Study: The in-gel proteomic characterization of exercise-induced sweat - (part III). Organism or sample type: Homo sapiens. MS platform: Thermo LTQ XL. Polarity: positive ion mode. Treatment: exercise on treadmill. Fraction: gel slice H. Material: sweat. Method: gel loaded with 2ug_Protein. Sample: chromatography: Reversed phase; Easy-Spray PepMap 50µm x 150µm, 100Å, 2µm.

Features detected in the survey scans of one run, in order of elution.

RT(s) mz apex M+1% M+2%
2676 926.486 1.9e5 - -
2676 882.203 1.8e5 62 -
2676 907.669 1.7e5 - -
2676 1134.587 1.7e5 50 -
2676 710.836 1.7e5 67 -
2676 795.845 1.6e5 - -
2676 886.454 1.6e5 164 -
2676 794.843 1.5e5 - -
2676 390.187 1.5e5 - -
2676 792.985 1.4e5 - -
2676 1093.576 1.3e5 - -
2676 967.526 1.3e5 - -
2676 1031.300 1.3e5 - -
2676 919.647 1.3e5 - -
2676 1000.034 1.2e5 82 -
2676 961.296 1.2e5 - -
2676 1296.632 1.2e5 152 -
2676 1103.574 1.2e5 - -
2676 793.269 1.1e5 - -
2676 1092.074 1.1e5 61 -
2676 1258.663 1.1e5 - -
2676 1136.087 9.8e4 - -
2676 1064.314 9.6e4 - -
2676 932.817 9.4e4 112 -
2676 1092.825 9.1e4 - -
2676 943.890 8.8e4 - -
2676 944.291 8.8e4 - -
2676 934.815 8.7e4 131 -
2676 774.867 8.6e4 - -
2676 934.648 7.9e4 96 -
2676 933.315 7.8e4 218 -
2676 798.982 7.0e4 - -
2676 961.899 5.8e4 - -
2681 1112.981 2.3e7 - -
2681 1112.781 2.1e7 22 -
2681 1113.181 1.8e7 5 -
2681 1112.581 1.3e7 - -
2681 1113.381 1.3e7 3 -
2681 1112.381 4.3e6 - -
2681 924.649 3.3e6 140 -
2681 1390.724 2.2e6 90 -
2681 924.482 1.9e6 205 -
2681 1109.977 1.5e6 17 -
2681 1390.474 1.3e6 193 -
2681 1110.179 1.2e6 14 -
2681 878.435 1.1e6 46 9
2681 1109.777 9.8e5 - -
2681 795.274 8.6e5 - -
2681 1035.808 8.3e5 9 -
2681 1109.578 8.3e5 - -
2681 1008.541 8.1e5 151 -
2681 795.417 7.7e5 - -
2681 1116.977 7.0e5 44 -
2681 931.148 6.8e5 23 15
2681 779.366 6.6e5 43 -
2681 1003.793 6.2e5 - -
2681 1035.557 6.2e5 120 -
2681 1109.376 5.9e5 - -
2681 1117.576 5.5e5 - -
2681 795.559 5.2e5 - -
2681 1390.222 5.1e5 - -
2681 1096.580 4.0e5 99 -
2681 1117.176 4.0e5 - -
2681 1171.365 3.8e5 78 -
2681 931.480 3.7e5 - -
2681 1142.592 3.7e5 - -
2681 794.988 3.7e5 - -
2681 931.314 3.7e5 - -
2681 1096.329 3.6e5 188 -
2681 1001.001 3.5e5 - -
2681 1117.377 3.2e5 - -
2681 1138.590 3.1e5 140 -
2681 1120.562 3.0e5 80 28
2681 914.680 3.0e5 - -
2681 1144.243 3.0e5 64 -
2681 1035.307 2.9e5 - -
2681 1117.775 2.9e5 - -
2681 886.706 2.8e5 101 -
2681 1001.250 2.7e5 - -
2681 951.026 2.7e5 134 -
2681 921.480 2.5e5 188 -
2681 1114.581 2.5e5 - -
2681 973.228 2.5e5 - -
2681 1123.566 2.5e5 - -
2681 921.646 2.3e5 164 -
2681 1104.175 2.2e5 - -
2681 914.480 2.2e5 - -
2681 894.008 2.2e5 86 -
2681 931.645 2.2e5 72 -
2681 1387.218 2.1e5 - -
2681 1067.566 2.1e5 - -
2681 1144.574 2.0e5 125 -
2681 1120.771 1.8e5 - -
2681 927.721 1.7e5 - -
2681 1123.766 1.7e5 - -
2681 961.500 1.7e5 - -
2681 792.843 1.6e5 - -
2681 714.932 1.6e5 - -
2681 931.813 1.6e5 97 -
2681 1045.562 1.6e5 - -
2681 439.721 1.6e5 - -
2681 958.497 1.6e5 126 -
2681 1001.752 1.5e5 - -
2681 888.870 1.5e5 - -
2681 915.081 1.5e5 - -
2681 664.340 1.5e5 - -
2681 1120.370 1.4e5 - -
2681 797.414 1.4e5 - -
2681 1395.720 1.4e5 190 -
2681 919.814 1.4e5 77 -
2681 1387.470 1.3e5 - -
2681 1120.969 1.3e5 - -
2681 589.294 1.3e5 43 -
2681 917.976 1.2e5 70 -
2681 858.936 1.2e5 - -
2681 1106.080 1.2e5 - -
2681 889.070 1.2e5 - -
2681 915.280 1.2e5 - -
2681 1103.976 1.2e5 - -
2681 1201.370 1.2e5 - -
2681 1121.170 1.1e5 - -
2681 1167.109 1.1e5 - -
2681 845.443 1.1e5 - -
2681 937.092 1.1e5 - -
2681 1034.260 1.0e5 - -
2681 551.256 1.0e5 - -
2681 1108.976 1.0e5 - -
2681 1063.565 1.0e5 90 -
2681 1220.280 1.0e5 131 -
2681 1395.969 9.9e4 175 -
2681 1134.834 9.5e4 - -
2681 917.804 9.1e4 251 -
2681 1090.159 9.1e4 - -
2681 1167.357 9.0e4 - -
2681 1400.461 8.8e4 - -
2681 1031.049 8.6e4 - -
2681 437.213 8.6e4 - -
2681 937.893 8.4e4 - -
2681 850.441 8.1e4 - -
2681 792.557 7.7e4 - -
2681 918.806 7.5e4 - -
2681 1291.626 7.4e4 - -
2681 658.390 7.4e4 - -
2681 798.271 7.2e4 - -
2681 1090.362 7.0e4 - -
2681 1251.336 6.5e4 - -
2681 877.666 6.2e4 - -
2681 877.264 6.1e4 - -
2681 943.697 5.8e4 - -
2681 1134.086 4.9e4 - -
2687 1001.500 2.0e5 - -
2687 972.477 1.4e5 190 -
2687 1201.681 1.1e5 65 -
2687 1101.566 1.1e5 - -
2687 1147.095 1.0e5 - -
2687 792.699 1.0e5 - -
2687 858.184 9.0e4 - -
2687 1034.009 8.6e4 - -
2687 1181.939 8.2e4 190 -
2687 1401.965 5.4e4 - -
2694 1420.664 8.2e4 - -
2694 961.097 8.2e4 - -
2702 1020.053 4.3e5 - -
2702 922.313 3.5e5 - -
2702 882.452 1.0e5 - -
2702 932.981 9.1e4 - -
2702 958.094 8.3e4 - -
2702 937.821 7.4e4 - -
2710 1172.365 7.0e4 - -
2710 938.091 3.9e4 - -
2718 1372.153 1.8e5 - -
2718 1372.656 1.4e5 - -
2718 1438.244 4.2e4 - -
2726 1113.378 1.2e7 4 -
2726 1113.578 8.0e6 - -
2726 1113.778 4.8e6 - -
2726 1113.979 2.3e6 - -
2726 1390.722 1.2e6 115 -
2726 1114.179 1.2e6 - -
2726 1390.471 6.9e5 221 -
2726 1117.373 3.5e5 - -
2726 795.701 3.4e5 - -
2726 1117.573 3.3e5 - -
2726 1117.175 2.9e5 51 18
2726 1117.971 2.7e5 - -
2726 1117.774 2.6e5 - -
2726 933.973 2.4e5 - -
2726 931.646 2.0e5 119 -
2726 1004.540 1.5e5 - -
2726 927.596 1.4e5 - -
2726 937.688 1.3e5 - -
2726 967.274 1.1e5 - -
2726 927.922 1.0e5 - -
2726 1124.783 9.9e4 - -
2726 923.813 9.8e4 - -
2726 1124.584 9.3e4 - -
2726 934.476 8.7e4 - -
2726 1004.793 8.3e4 - -
2726 1397.216 8.0e4 - -
2726 927.557 7.5e4 - -
